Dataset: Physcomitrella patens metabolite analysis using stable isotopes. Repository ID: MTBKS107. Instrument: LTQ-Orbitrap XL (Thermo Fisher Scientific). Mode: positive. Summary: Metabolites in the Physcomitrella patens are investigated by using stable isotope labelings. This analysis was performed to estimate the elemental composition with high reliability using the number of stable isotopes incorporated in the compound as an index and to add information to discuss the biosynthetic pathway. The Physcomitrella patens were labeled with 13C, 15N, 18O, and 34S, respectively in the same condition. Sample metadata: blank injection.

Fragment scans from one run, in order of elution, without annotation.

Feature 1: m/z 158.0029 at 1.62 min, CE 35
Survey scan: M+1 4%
Mass	height
107.068	28
117.033	100

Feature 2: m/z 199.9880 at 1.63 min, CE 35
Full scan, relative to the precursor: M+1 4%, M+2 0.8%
Mass	height
74.185	3
158.998	100
176.869	2

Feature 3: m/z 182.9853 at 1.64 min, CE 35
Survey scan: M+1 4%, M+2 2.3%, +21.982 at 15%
Mass	height
139.051	5
141.997	100

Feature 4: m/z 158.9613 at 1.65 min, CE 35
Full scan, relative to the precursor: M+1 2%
Mass	height
97.011	100
98.056	5
100.932	3
106.990	16
114.923	19
116.077	5
117.052	61
118.066	9
129.045	6

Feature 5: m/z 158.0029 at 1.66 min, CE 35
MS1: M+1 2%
Mass	height
107.029	28
117.045	100

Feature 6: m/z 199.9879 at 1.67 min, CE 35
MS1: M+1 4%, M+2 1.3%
Mass	height
74.227	3
159.015	100
176.824	3

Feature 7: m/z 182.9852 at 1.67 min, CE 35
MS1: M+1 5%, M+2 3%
Mass	height
138.997	5
141.967	100

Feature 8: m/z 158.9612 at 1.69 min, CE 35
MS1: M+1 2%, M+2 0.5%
Mass	height
97.041	100
98.070	5
101.006	3
107.088	16
115.025	17
116.091	6
117.026	62
117.999	7
128.983	7

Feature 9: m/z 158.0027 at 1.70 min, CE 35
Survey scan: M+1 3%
Mass	height
107.048	27
117.055	100

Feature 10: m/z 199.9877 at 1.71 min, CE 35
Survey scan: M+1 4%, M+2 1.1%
Mass	height
74.174	3
158.964	100
176.825	3

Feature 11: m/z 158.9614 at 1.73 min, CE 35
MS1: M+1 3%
Mass	height
97.041	100
98.071	4
101.010	3
107.052	16
114.997	16
116.065	5
117.074	60
118.006	6
128.986	8

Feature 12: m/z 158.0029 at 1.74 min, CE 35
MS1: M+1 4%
Mass	height
107.061	28
117.068	100

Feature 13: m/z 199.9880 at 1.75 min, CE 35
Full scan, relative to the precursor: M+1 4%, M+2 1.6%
Mass	height
74.179	3
159.017	100

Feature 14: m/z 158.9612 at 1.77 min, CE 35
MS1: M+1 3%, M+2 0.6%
Mass	height
97.043	100
101.024	3
107.079	5
115.052	18
117.014	18
118.004	7
129.061	8

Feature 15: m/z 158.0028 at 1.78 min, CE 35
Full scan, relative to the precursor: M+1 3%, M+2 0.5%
Mass	height
107.044	28
117.025	100

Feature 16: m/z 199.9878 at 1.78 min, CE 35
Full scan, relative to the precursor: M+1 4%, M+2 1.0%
Mass	height
74.234	3
158.991	100
176.841	3

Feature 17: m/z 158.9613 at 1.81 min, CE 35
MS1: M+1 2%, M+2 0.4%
Mass	height
97.054	100
98.057	4
101.011	4
107.066	20
115.029	17
117.058	75
118.001	8
129.012	6

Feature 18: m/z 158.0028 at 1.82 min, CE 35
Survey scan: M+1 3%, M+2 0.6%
Mass	height
107.048	26
117.000	100

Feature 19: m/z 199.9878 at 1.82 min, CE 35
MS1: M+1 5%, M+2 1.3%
Mass	height
158.990	100
176.907	3

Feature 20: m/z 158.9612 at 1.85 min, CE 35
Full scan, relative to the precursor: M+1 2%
Mass	height
97.056	100
101.111	3
107.029	4
115.004	18
117.009	16
118.060	8
129.064	8

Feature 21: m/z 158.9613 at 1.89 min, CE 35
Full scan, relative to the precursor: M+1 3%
Mass	height
97.051	100
101.066	3
107.069	6
115.027	17
117.093	25
118.099	7
129.009	7

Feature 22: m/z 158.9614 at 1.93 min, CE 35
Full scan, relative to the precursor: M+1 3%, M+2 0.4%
Mass	height
97.029	100
100.986	3
107.023	6
114.972	19
117.000	19
118.051	7
128.973	7

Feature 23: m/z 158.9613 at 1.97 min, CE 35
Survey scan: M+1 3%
Mass	height
97.020	100
100.982	3
107.064	5
114.972	18
117.013	21
118.060	7
129.020	8

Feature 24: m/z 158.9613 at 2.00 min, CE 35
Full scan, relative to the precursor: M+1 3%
Mass	height
97.050	100
100.994	3
107.105	6
114.968	19
117.040	20
117.974	7
128.990	8

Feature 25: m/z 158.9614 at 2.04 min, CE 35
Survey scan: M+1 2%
Mass	height
97.045	100
101.019	3
107.056	7
114.965	18
117.055	23
118.098	7
129.088	8

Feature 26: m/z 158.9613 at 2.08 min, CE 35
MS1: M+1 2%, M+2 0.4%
Mass	height
97.004	100
101.030	3
107.044	8
115.012	19
117.013	29
118.100	8
129.011	8

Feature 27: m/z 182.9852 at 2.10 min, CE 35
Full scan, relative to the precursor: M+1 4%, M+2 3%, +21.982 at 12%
Mass	height
139.072	4
142.002	100

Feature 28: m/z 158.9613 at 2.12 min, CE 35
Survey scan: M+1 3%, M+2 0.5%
Mass	height
97.069	100
101.027	3
107.042	10
114.966	19
117.036	34
118.026	7
128.978	8

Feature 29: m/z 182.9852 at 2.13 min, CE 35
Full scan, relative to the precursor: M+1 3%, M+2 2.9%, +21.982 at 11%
Mass	height
139.088	5
141.973	100

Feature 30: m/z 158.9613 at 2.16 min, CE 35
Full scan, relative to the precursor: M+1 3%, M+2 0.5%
Mass	height
97.069	100
101.028	3
107.043	7
114.935	19
117.060	23
118.088	7
129.060	8

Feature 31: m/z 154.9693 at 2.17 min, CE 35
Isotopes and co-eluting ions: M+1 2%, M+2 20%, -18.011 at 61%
Mass	height
93.055	5
109.125	4
111.031	18
114.024	100
125.984	4
127.105	3
129.061	2
134.044	3
143.019	2

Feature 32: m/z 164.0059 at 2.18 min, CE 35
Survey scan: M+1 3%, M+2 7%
Mass	height
102.015	7
108.143	22
114.051	5
122.966	21
142.949	9
143.983	8
145.979	100
146.975	12
150.002	6
154.993	36

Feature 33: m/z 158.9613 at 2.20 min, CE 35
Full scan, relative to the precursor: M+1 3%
Mass	height
97.041	100
101.062	3
107.019	6
114.942	18
117.024	23
118.022	8
129.004	7

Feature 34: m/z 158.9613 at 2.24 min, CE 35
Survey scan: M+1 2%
Mass	height
97.030	100
100.982	3
107.028	6
115.031	18
117.012	23
117.982	8
128.954	7

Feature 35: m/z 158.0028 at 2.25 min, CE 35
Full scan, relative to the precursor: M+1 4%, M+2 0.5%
Mass	height
107.033	28
117.045	100

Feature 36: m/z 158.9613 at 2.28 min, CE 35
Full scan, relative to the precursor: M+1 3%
Mass	height
97.030	100
101.139	3
107.062	10
114.961	19
117.020	35
118.035	8
128.962	7

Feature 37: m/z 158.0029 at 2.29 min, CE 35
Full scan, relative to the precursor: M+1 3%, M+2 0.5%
Mass	height
107.047	30
117.036	100

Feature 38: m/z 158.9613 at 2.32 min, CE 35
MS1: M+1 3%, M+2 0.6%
Mass	height
97.031	100
101.058	3
107.070	9
114.973	19
117.024	31
118.049	7
129.021	7

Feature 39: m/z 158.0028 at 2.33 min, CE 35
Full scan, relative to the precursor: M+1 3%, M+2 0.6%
Mass	height
107.034	27
117.060	100

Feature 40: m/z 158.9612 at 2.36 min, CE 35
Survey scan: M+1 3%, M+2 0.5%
Mass	height
97.054	100
100.981	3
107.067	9
115.017	19
117.054	34
118.020	7
129.087	7

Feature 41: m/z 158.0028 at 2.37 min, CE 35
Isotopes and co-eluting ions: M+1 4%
Mass	height
107.058	30
117.005	100

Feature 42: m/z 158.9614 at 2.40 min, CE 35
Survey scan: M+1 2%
Mass	height
97.026	100
101.078	3
107.057	10
115.015	17
117.028	35
118.025	7
128.967	7

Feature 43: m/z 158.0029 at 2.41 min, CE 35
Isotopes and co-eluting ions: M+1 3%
Mass	height
107.051	28
117.026	100

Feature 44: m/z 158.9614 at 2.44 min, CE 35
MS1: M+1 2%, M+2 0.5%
Mass	height
97.012	100
101.127	2
107.048	10
115.021	18
117.013	34
118.027	8
129.044	8

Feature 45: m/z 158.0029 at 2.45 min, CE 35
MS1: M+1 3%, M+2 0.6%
Mass	height
107.057	30
117.016	100

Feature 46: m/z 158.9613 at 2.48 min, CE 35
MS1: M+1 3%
Mass	height
97.013	100
100.967	4
107.086	9
114.936	18
117.033	29
118.034	8
128.992	8

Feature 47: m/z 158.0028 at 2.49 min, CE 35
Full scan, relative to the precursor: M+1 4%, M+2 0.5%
Mass	height
107.039	28
117.059	100

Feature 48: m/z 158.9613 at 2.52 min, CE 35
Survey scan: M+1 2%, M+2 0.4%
Mass	height
97.072	100
101.056	3
107.035	11
115.016	17
117.037	40
118.017	7
128.966	7

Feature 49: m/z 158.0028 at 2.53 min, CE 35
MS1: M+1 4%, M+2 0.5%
Mass	height
107.039	29
116.990	100

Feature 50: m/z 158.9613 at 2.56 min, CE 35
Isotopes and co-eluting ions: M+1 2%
Mass	height
97.065	100
101.005	3
115.074	17
117.065	24
117.995	7
128.968	8

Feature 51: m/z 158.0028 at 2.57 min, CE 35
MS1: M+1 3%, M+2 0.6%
Mass	height
107.034	29
117.046	100

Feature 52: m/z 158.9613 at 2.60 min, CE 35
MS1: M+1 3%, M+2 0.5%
Mass	height
97.048	100
101.052	3
107.065	10
115.020	18
117.020	37
118.012	7
129.018	7

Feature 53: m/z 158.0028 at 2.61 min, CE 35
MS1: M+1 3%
Mass	height
107.045	27
117.031	100

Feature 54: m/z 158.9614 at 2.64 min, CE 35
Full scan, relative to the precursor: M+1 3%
Mass	height
97.040	100
101.060	3
107.048	11
114.968	19
117.062	35
118.006	7
129.024	7

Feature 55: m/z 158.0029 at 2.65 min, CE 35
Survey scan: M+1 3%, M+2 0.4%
Mass	height
107.079	28
117.051	100

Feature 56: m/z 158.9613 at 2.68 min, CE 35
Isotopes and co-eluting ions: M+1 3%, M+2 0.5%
Mass	height
97.066	100
101.084	2
107.134	8
114.964	20
117.035	29
118.085	8
129.013	7

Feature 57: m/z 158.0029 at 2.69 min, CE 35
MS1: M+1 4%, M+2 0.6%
Mass	height
107.020	31
117.012	100

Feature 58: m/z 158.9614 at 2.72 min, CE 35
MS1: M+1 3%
Mass	height
97.025	100
101.042	3
107.050	8
115.059	18
117.028	29
118.079	7
128.984	8

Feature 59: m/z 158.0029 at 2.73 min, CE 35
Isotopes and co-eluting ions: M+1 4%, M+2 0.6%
Mass	height
107.067	30
117.003	100

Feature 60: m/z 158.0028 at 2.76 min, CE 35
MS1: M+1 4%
Mass	height
107.062	29
117.067	100

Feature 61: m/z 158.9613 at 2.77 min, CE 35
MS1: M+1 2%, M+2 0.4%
Mass	height
97.039	100
101.031	3
107.075	10
115.033	18
117.050	38
118.032	8
129.077	8

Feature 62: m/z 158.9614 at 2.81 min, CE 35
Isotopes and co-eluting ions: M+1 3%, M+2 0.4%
Mass	height
97.045	100
101.074	3
107.036	8
115.014	18
117.079	31
118.040	8
128.993	7

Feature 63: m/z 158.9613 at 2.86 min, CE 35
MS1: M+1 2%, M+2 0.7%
Mass	height
97.061	100
101.089	3
107.034	12
114.959	20
117.037	40
118.022	8
129.074	8

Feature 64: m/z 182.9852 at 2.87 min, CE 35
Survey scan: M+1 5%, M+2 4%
Mass	height
139.062	5
141.999	100

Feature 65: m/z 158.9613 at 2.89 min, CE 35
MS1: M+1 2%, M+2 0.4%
Mass	height
97.057	100
101.011	3
107.066	11
115.030	18
117.042	40
118.036	8
129.095	8

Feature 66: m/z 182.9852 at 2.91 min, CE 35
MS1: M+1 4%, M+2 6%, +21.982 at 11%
Mass	height
139.114	5
142.029	100

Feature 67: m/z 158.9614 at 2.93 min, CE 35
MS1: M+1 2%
Mass	height
97.045	100
101.046	3
107.126	10
115.020	18
117.048	34
118.027	7
129.046	7

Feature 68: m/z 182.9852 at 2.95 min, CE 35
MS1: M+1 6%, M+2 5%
Mass	height
139.045	5
141.993	100

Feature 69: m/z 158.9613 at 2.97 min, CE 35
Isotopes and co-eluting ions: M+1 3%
Mass	height
97.043	100
100.987	3
107.073	11
115.039	17
117.029	42
118.031	8
129.002	8

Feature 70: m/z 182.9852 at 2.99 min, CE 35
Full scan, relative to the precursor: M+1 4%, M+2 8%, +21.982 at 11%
Mass	height
139.095	5
141.998	100

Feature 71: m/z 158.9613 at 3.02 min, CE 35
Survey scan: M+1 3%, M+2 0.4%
Mass	height
97.029	100
101.040	2
107.067	12
115.022	16
117.039	39
118.022	9
129.001	7

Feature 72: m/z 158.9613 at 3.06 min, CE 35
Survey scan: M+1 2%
Mass	height
97.037	100
101.086	4
107.017	11
115.022	17
117.019	42
118.036	8
128.966	7

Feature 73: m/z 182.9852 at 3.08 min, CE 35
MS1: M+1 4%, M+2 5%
Mass	height
139.095	5
142.002	100

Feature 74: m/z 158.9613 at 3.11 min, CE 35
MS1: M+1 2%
Mass	height
97.069	100
101.055	3
107.059	11
114.990	20
117.031	38
118.038	8
129.069	8

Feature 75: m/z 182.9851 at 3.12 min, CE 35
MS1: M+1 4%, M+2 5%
Mass	height
139.072	4
141.977	100
159.764	2

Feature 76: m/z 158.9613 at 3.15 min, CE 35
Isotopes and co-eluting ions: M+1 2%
Mass	height
97.030	100
101.015	3
107.045	12
114.966	20
117.038	44
118.030	8
128.988	8

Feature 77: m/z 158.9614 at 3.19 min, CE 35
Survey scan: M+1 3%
Mass	height
97.032	100
101.039	4
107.057	11
115.010	19
117.031	39
118.014	9
128.996	8

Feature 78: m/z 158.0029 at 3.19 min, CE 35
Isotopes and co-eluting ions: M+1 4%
Mass	height
107.054	30
117.057	100

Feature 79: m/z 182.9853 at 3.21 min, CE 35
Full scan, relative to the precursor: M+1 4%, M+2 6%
Mass	height
139.092	5
141.974	100

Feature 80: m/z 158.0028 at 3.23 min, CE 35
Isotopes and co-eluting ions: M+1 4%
Mass	height
107.045	28
117.061	100

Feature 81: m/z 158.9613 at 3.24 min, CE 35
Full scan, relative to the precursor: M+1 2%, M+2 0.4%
Mass	height
97.021	100
100.997	3
107.032	11
115.005	16
117.029	37
118.007	8
128.969	8

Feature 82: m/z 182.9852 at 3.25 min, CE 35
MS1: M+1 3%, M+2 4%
Mass	height
139.069	5
141.970	100

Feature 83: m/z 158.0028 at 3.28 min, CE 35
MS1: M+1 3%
Mass	height
107.079	27
117.059	100

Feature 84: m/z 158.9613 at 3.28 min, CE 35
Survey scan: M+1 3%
Mass	height
97.031	100
100.990	3
107.044	9
115.103	19
117.034	35
118.022	9
129.074	8

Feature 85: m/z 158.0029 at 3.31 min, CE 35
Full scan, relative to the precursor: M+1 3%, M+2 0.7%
Mass	height
107.053	30
117.033	100

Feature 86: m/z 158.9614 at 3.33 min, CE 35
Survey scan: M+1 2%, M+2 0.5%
Mass	height
97.033	100
100.997	3
107.067	12
114.944	19
117.052	43
118.022	9
129.056	8

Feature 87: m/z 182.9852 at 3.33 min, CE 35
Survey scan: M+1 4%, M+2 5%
Mass	height
139.074	5
142.002	100
159.935	2

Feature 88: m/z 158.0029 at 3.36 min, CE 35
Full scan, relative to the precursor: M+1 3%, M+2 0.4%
Mass	height
107.036	30
117.028	100

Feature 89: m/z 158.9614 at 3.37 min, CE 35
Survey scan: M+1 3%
Mass	height
97.036	100
100.965	4
107.049	7
115.088	18
117.056	27
118.052	8
129.036	8

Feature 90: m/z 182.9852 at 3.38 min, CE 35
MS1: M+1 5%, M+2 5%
Mass	height
139.060	5
142.015	100

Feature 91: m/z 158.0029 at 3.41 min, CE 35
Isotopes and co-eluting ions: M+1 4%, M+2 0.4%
Mass	height
107.050	28
117.065	100

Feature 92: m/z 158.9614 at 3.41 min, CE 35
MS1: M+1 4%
Mass	height
97.048	100
100.988	3
107.125	12
114.957	19
117.060	40
118.080	8
129.037	8

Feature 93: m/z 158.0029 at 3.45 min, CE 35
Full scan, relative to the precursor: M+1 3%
Mass	height
107.060	30
117.028	100

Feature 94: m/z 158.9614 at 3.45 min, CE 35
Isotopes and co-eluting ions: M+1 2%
Mass	height
97.012	100
101.032	3
107.025	9
114.968	19
117.004	30
118.066	8
128.998	7

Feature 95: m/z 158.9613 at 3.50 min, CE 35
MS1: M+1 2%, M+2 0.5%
Mass	height
97.037	100
101.031	3
107.035	12
114.973	19
116.978	38
118.029	8
128.986	8

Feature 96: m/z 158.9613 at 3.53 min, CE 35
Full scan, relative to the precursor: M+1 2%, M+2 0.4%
Mass	height
97.069	100
101.018	3
107.001	11
115.051	17
117.066	39
118.014	8
129.075	9

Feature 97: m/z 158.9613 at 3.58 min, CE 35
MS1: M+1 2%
Mass	height
97.092	100
101.066	2
107.029	4
114.946	14
117.090	15
118.076	5
128.969	6

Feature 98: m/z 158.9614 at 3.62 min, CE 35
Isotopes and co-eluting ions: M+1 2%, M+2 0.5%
Mass	height
97.040	100
101.127	3
107.044	9
114.927	18
117.081	34
117.982	8
128.979	8

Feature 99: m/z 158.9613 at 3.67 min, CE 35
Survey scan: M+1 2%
Mass	height
97.067	100
101.075	3
107.070	7
114.894	19
117.064	22
117.996	8
129.040	8

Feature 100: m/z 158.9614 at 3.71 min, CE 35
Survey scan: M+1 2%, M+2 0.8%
Mass	height
97.010	100
100.964	3
107.101	10
115.015	18
117.068	33
118.009	8
128.972	8

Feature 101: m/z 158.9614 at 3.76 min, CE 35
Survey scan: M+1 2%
Mass	height
97.054	100
101.042	3
107.040	7
114.996	18
117.079	22
117.993	9
128.986	8

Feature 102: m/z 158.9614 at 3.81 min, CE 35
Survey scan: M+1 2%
Mass	height
96.987	100
101.044	3
107.089	9
115.008	19
117.019	28
118.006	9
129.034	7

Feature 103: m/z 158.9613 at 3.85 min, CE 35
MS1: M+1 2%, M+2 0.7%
Mass	height
97.013	100
101.010	3
115.097	16
117.044	29
117.998	8
128.954	7

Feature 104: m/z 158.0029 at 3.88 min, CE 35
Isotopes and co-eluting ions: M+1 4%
Mass	height
107.056	29
116.967	100

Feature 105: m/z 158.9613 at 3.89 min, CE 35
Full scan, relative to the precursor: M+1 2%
Mass	height
97.056	100
100.999	3
107.109	8
114.991	20
117.032	28
117.995	8
128.971	8

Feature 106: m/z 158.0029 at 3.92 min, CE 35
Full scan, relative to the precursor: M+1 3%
Mass	height
107.037	31
117.002	100

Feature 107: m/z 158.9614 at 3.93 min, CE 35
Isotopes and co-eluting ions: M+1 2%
Mass	height
97.030	100
101.001	3
107.121	8
114.951	20
117.060	30
118.032	9
128.953	8

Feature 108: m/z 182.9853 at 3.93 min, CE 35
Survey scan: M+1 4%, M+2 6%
Mass	height
139.039	4
141.957	100

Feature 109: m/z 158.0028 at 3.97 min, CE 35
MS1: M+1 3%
Mass	height
107.015	29
117.045	100

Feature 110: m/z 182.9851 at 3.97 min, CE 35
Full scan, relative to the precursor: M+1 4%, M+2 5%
Mass	height
139.083	5
141.994	100

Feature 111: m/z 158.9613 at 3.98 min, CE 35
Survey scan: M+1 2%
Mass	height
97.038	100
101.078	3
107.062	10
115.018	18
117.012	31
118.033	10
128.996	8

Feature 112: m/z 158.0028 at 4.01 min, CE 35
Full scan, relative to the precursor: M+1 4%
Mass	height
107.050	30
117.023	100

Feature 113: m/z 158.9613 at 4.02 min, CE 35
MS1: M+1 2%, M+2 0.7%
Mass	height
97.026	100
100.959	3
107.002	4
115.071	17
117.047	16
117.995	9
128.946	9

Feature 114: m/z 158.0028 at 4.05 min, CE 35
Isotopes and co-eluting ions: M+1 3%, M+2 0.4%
Mass	height
107.107	30
117.014	100

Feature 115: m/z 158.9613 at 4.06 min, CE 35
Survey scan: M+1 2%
Mass	height
97.062	100
101.004	3
107.134	6
115.020	18
117.040	20
118.009	9
129.044	8

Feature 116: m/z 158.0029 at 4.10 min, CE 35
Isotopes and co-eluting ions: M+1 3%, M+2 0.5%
Mass	height
107.066	30
117.007	100

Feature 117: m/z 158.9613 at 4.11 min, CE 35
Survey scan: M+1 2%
Mass	height
97.029	100
101.014	2
107.141	5
114.950	20
117.042	20
118.044	7
129.010	8

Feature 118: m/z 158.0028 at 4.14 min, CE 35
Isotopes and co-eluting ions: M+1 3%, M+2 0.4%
Mass	height
107.056	31
117.016	100
